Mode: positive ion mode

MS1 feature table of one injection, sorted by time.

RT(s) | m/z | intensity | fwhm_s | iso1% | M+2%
1095 | 131.931 | 9.1e0 | 6 | - | -
1095 | 102.094 | 7.1e0 | 4 | - | -
1095 | 103.951 | 6.3e0 | 3 | - | -
1095 | 161.966 | 5.1e0 | 6 | - | -
1096 | 105.971 | 5.1e0 | 3 | - | -
1096 | 217.857 | 1.7e1 | 7 | - | -
1096 | 235.866 | 1.1e1 | 6 | - | -
1096 | 406.794 | 1.1e1 | 3 | - | -
1096 | 147.973 | 1.0e1 | 4 | - | -
1097 | 363.789 | 3.6e1 | 7 | - | -
1097 | 275.892 | 2.0e1 | 7 | - | -
1097 | 218.867 | 1.3e1 | 6 | - | -
1097 | 163.943 | 1.2e1 | 4 | - | -
1097 | 365.786 | 7.1e0 | 3 | - | -
1097 | 111.969 | 4.8e1 | 8 | - | -
1097 | 100.929 | 8.7e0 | 7 | - | -
1097 | 102.011 | 6.1e0 | 5 | - | -
1098 | 143.962 | 4.6e1 | 15 | - | -
1098 | 248.870 | 1.5e1 | 3 | - | -
1098 | 305.897 | 1.4e1 | 7 | - | -
1098 | 117.964 | 1.4e1 | 3 | - | -
1098 | 129.959 | 9.9e0 | 4 | - | -
1099 | 140.993 | 1.5e1 | 5 | - | -
1099 | 101.964 | 7.1e0 | 4 | - | -
1099 | 147.961 | 9.1e0 | 3 | - | -
1101 | 100.936 | 1.4e1 | 6 | - | -
1101 | 512.829 | 9.1e0 | 4 | - | -
1101 | 108.966 | 8.1e0 | 10 | - | -
1102 | 158.005 | 2.1e1 | 4 | - | -
1102 | 156.967 | 1.5e1 | 5 | - | -
1103 | 102.012 | 1.3e1 | 4 | - | -
1103 | 112.960 | 2.4e1 | 4 | - | -
1104 | 201.006 | 7.6e0 | 3 | - | -
1104 | 145.931 | 3.9e1 | 12 | - | -
1104 | 408.785 | 3.5e1 | 4 | - | -
1104 | 453.781 | 1.9e1 | 5 | - | -
1105 | 101.960 | 8.1e0 | 3 | - | -
1105 | 293.849 | 6.1e0 | 6 | - | -
1105 | 264.870 | 6.1e0 | 4 | - | -
1106 | 318.788 | 1.1e1 | 4 | - | -
1107 | 193.930 | 1.8e1 | 4 | - | -
1107 | 158.004 | 1.4e1 | 5 | - | -
1107 | 155.966 | 6.1e0 | 4 | - | -
1108 | 263.868 | 3.1e1 | 3 | - | -
1108 | 159.970 | 2.8e1 | 5 | - | -
1108 | 131.937 | 1.0e1 | 4 | - | -
1109 | 117.933 | 2.9e1 | 11 | - | -
1109 | 480.721 | 1.0e1 | 3 | - | -
1109 | 409.778 | 5.3e0 | 3 | - | -
1110 | 111.971 | 2.5e1 | 3 | - | -
1110 | 146.937 | 2.0e1 | 4 | - | -
1110 | 193.922 | 1.3e1 | 7 | - | -
1110 | 103.957 | 6.1e0 | 7 | - | -
1111 | 108.964 | 1.0e1 | 4 | - | -
1111 | 141.002 | 8.1e0 | 9 | - | -
1111 | 106.990 | 5.1e0 | 4 | - | -
1111 | 263.865 | 3.1e1 | 11 | - | -
1111 | 159.968 | 2.9e1 | 5 | - | -
1111 | 235.875 | 2.0e1 | 4 | - | -
1112 | 453.779 | 1.3e1 | 3 | - | -
1112 | 142.963 | 4.6e1 | 11 | - | -
1113 | 111.969 | 2.2e1 | 5 | - | -
1113 | 140.948 | 7.1e0 | 4 | - | -
1113 | 107.952 | 1.6e1 | 7 | - | -
1113 | 111.021 | 6.1e0 | 6 | - | -
1114 | 145.930 | 4.2e1 | 11 | - | -
1114 | 303.888 | 1.4e1 | 7 | - | -
1114 | 143.961 | 4.3e1 | 9 | - | -
1115 | 102.013 | 9.7e0 | 4 | - | -
1115 | 287.883 | 1.4e1 | 4 | - | -
1115 | 155.970 | 5.1e0 | 4 | - | -
1116 | 115.968 | 1.4e1 | 5 | - | -
1117 | 246.865 | 4.8e1 | 7 | - | -
1117 | 100.930 | 1.9e1 | 5 | - | -
1117 | 137.970 | 8.1e0 | 5 | - | -
1117 | 137.963 | 7.1e0 | 5 | - | -
1117 | 406.773 | 6.1e0 | 3 | - | -
1118 | 128.952 | 4.9e1 | 19 | - | -
1118 | 143.959 | 4.1e1 | 6 | - | -
1119 | 112.965 | 1.3e1 | 3 | - | -
1119 | 217.855 | 6.1e0 | 5 | - | -
1120 | 135.946 | 3.0e1 | 9 | - | -
1120 | 154.964 | 1.1e1 | 9 | - | -
1120 | 130.005 | 6.1e0 | 3 | - | -
1120 | 137.959 | 6.1e0 | 2 | - | -
1121 | 139.021 | 8.1e0 | 9 | - | -
1121 | 129.952 | 6.1e0 | 6 | - | -
1121 | 139.962 | 3.2e1 | 6 | - | -
1122 | 235.869 | 1.3e1 | 3 | - | -
1122 | 146.939 | 2.5e1 | 11 | - | -
1122 | 159.972 | 2.1e1 | 6 | - | -
1122 | 114.970 | 1.8e1 | 5 | - | -
1123 | 195.912 | 9.1e0 | 7 | - | -
1124 | 114.964 | 2.0e1 | 8 | - | -
1124 | 258.882 | 3.1e1 | 3 | - | -
1124 | 111.969 | 1.4e1 | 8 | - | -
1125 | 111.024 | 7.1e0 | 4 | - | -
1125 | 139.028 | 6.7e0 | 4 | - | -
1126 | 159.965 | 2.3e1 | 5 | - | -
1126 | 107.950 | 2.1e1 | 9 | - | -
